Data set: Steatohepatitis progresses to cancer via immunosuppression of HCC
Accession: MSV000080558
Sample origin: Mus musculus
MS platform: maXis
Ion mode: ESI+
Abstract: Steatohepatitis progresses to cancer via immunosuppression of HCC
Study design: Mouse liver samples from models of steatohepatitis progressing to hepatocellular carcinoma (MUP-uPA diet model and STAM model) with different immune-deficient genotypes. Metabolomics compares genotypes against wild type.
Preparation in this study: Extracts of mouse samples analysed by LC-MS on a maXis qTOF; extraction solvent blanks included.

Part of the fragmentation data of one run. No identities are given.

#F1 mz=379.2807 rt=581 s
strong (>30%): 379.2832
medium (5-30%): 160.1239 312.3745 336.1652 377.2699
weak (<5%): 167.0293 184.0759 287.1126 334.1602 344.0291

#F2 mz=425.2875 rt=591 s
strong (>30%): 425.2897
medium (5-30%): 166.0844
weak (<5%): 136.0490 144.0791 218.1205 218.9399 309.1186 317.1581 401.1825 411.7189

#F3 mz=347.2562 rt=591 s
strong (>30%): 345.2428 347.2609
medium (5-30%): 122.0578 173.1094 254.2305 301.2161 312.1754 345.1517 345.2079 345.4037

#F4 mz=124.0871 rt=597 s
strong (>30%): 124.0867
medium (5-30%): 117.9657

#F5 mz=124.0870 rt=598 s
strong (>30%): 124.0873
medium (5-30%): 96.0454

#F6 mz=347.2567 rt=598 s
strong (>30%): 86.0990 114.0371 152.0317 160.0447 179.0186 190.0746 221.1442 283.1075 341.3341 345.2400

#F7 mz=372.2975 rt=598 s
strong (>30%): 372.2931
medium (5-30%): 76.0218 103.0517 228.0375 268.3044 269.3083 303.7925 313.0963 356.0899 370.1677

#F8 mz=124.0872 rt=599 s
strong (>30%): 124.0871
medium (5-30%): 102.9564

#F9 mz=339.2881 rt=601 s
strong (>30%): 339.2851
medium (5-30%): 214.0970 277.2471 295.2666 302.8016 319.2403 324.1305 329.1245 337.1067 337.1442

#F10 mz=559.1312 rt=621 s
strong (>30%): 559.1293
medium (5-30%): 373.1068 557.3743
weak (<5%): 200.1845 223.0743 225.0745 227.0381 301.2166 372.1055 557.4067

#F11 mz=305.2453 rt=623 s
strong (>30%): 305.2432
medium (5-30%): 149.0435 197.2236 219.0914 224.0665 229.0660
weak (<5%): 106.0661 279.1136 287.0356

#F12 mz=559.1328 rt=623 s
strong (>30%): 559.1265
medium (5-30%): 541.3985 557.3856
weak (<5%): 187.1493 223.0622 226.0461 228.0960 374.0888 375.0812 555.8071

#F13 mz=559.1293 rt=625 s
strong (>30%): 559.1302
medium (5-30%): 357.0711
weak (<5%): 177.1120 243.2111 254.0105 291.2159 300.0596 557.2910 557.3586 557.4096

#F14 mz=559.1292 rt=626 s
strong (>30%): 559.1333
medium (5-30%): 149.0496 357.0691 374.1028 556.3859
weak (<5%): 186.0770 285.0065 288.1751 517.0463 539.2447

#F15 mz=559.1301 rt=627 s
strong (>30%): 559.1301
medium (5-30%): 373.0927 557.3807 557.4086
weak (<5%): 192.0652 211.0088 225.0678 280.2254 318.1860 327.2378

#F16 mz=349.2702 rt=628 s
strong (>30%): 349.2701
medium (5-30%): 89.0592 92.0620 121.0355 121.0976 129.0652 253.0938 280.9663 316.1013 347.2538

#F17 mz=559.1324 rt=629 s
strong (>30%): 559.1323
medium (5-30%): 215.1575 223.0638 226.0406 294.3209 301.0579 357.2511 373.1014
weak (<5%): 169.0334 491.3662

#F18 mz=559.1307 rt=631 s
strong (>30%): 559.1262
medium (5-30%): 149.0976 175.1335 207.1486 225.0432 313.1309 341.3181 373.1010 556.4090 557.3752

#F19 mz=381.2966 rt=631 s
strong (>30%): 381.2952
medium (5-30%): 159.0523 260.0879 322.6690 336.3007 339.1823 342.1968 356.2005 359.1946 379.2798

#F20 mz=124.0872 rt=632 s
strong (>30%): 124.0880
weak (<5%): 83.0462

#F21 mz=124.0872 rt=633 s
strong (>30%): 124.0874
weak (<5%): 78.0315

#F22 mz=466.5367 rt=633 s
strong (>30%): 466.5352
medium (5-30%): 86.1050 183.0413 341.2948 464.3586
weak (<5%): 155.0145 241.1964 244.0972 311.1502 368.1431

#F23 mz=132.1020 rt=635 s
strong (>30%): 86.0967 132.1038
weak (<5%): 86.0540 113.9617 115.0523

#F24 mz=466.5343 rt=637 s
strong (>30%): 466.5327
medium (5-30%): 341.2988
weak (<5%): 113.9733 173.9923 174.0656 213.2422 309.1146 320.1823 464.2901 464.3673

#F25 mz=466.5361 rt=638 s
strong (>30%): 466.5341
weak (<5%): 155.0119 233.1666 257.2406 276.1763 322.1353 327.3001 341.3018 422.4000 425.2802

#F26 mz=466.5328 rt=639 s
strong (>30%): 466.5329
medium (5-30%): 183.0451 463.7592
weak (<5%): 162.9697 169.0547 188.1484 297.1523 341.3015 425.2973 429.3792

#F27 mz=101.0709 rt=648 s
strong (>30%): 101.0711
medium (5-30%): 100.0760 100.5127

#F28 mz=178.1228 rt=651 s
strong (>30%): 178.1259
medium (5-30%): 88.0906 91.0544 107.0454 119.0507 135.0297 150.0635

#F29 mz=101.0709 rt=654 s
strong (>30%): 101.0721
medium (5-30%): 100.0741 100.1080 100.8969

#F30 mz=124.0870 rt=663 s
strong (>30%): 124.0877
medium (5-30%): 123.0925 123.9591 124.0399
weak (<5%): 123.0509
